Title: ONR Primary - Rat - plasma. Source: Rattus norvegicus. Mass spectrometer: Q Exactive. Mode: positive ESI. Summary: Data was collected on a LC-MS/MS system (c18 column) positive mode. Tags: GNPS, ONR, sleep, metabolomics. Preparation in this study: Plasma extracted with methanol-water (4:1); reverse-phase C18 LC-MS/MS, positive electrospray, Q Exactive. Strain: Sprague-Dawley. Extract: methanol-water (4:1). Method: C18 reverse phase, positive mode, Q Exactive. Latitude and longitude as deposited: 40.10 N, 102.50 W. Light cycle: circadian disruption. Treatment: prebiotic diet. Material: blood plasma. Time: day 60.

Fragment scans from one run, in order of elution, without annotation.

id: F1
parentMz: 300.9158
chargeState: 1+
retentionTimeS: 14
mz: [62.9821, 80.9480, 96.9219, 112.8955, 120.0032, 140.0684, 164.0294, 164.9200, 165.0326, 242.9816]
intensity: [5.1, 49.7, 89.1, 12.8, 35.1, 7.6, 100.0, 24.3, 8.8, 4.9]

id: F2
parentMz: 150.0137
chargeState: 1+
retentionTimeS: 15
mz: [62.9822, 80.9480, 82.9450, 94.0651, 100.0241, 104.0529, 120.0032, 121.0886, 128.0191, 150.0139]
intensity: [76.8, 13.0, 45.9, 3.5, 1.8, 1.7, 100.0, 4.7, 4.6, 47.5]

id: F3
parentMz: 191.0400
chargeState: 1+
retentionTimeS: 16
mz: [62.9821, 71.9821, 80.9480, 134.0189, 173.0297, 174.0143, 174.0326, 191.0403]
intensity: [5.4, 0.6, 1.0, 0.7, 23.1, 1.1, 0.7, 100.0]

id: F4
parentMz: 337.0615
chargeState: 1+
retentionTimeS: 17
mz: [80.9480, 132.0031, 140.0681, 164.0294, 175.0453, 203.0765, 204.0243, 217.0560, 279.0560, 337.0614]
intensity: [22.1, 17.4, 39.1, 9.3, 8.6, 14.0, 30.5, 7.3, 17.7, 100.0]

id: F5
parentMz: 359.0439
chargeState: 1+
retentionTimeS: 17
mz: [62.9821, 132.0032, 199.9904, 204.0244, 255.0326, 257.0483, 269.0482, 287.0587, 301.0381, 359.0438]
intensity: [8.8, 8.8, 16.6, 13.0, 8.3, 6.9, 51.7, 17.3, 12.7, 100.0]

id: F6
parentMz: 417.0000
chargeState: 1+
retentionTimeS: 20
mz: [80.9480, 191.0400, 199.9904, 255.0307, 300.9766, 323.0204, 337.0344, 359.0442, 381.0262, 382.0288]
intensity: [19.5, 10.0, 21.1, 5.0, 4.0, 4.0, 4.4, 5.0, 100.0, 3.8]

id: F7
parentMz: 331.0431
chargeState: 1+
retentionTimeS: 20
mz: [56.9652, 199.0753, 217.0862, 225.0547, 243.0651, 261.0756, 269.0442, 287.0546, 305.0650, 331.0468]
intensity: [43.5, 22.5, 11.9, 62.0, 70.2, 13.4, 33.0, 100.0, 29.9, 49.6]

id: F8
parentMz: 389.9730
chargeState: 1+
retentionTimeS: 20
mz: [80.9481, 132.0032, 146.0188, 273.9614, 279.0035, 291.9727, 301.9931, 321.9827, 345.9836, 389.9749]
intensity: [40.0, 81.4, 46.0, 26.1, 44.1, 100.0, 64.5, 31.5, 64.9, 31.1]

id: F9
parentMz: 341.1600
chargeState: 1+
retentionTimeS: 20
mz: [80.9480, 82.9448, 112.0505, 164.0292, 164.9309, 226.0453, 236.1056, 244.8699, 283.0273, 305.2941]
intensity: [24.8, 8.2, 100.0, 11.2, 49.8, 90.5, 6.2, 8.0, 32.6, 6.5]

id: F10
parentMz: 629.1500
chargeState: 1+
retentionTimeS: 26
mz: [203.0745, 204.0241, 225.9911, 294.9272, 315.0807, 337.0615, 567.9260]
intensity: [4.9, 10.5, 2.7, 3.4, 22.9, 100.0, 2.9]

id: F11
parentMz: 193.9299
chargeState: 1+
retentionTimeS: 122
mz: [58.0656, 107.0491, 111.9681, 135.0440, 146.9747, 170.9137, 174.0129, 188.9246, 193.9298]
intensity: [25.6, 4.7, 1.1, 100.0, 1.0, 4.1, 1.2, 8.0, 4.1]

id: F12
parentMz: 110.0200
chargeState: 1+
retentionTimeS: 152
mz: [67.0546, 72.9372, 77.9986, 81.0700, 86.0065, 87.0041, 88.0044, 96.0093, 97.0098, 105.0028]
intensity: [6.7, 4.5, 2.4, 4.7, 1.2, 100.0, 4.2, 14.5, 2.3, 1.3]
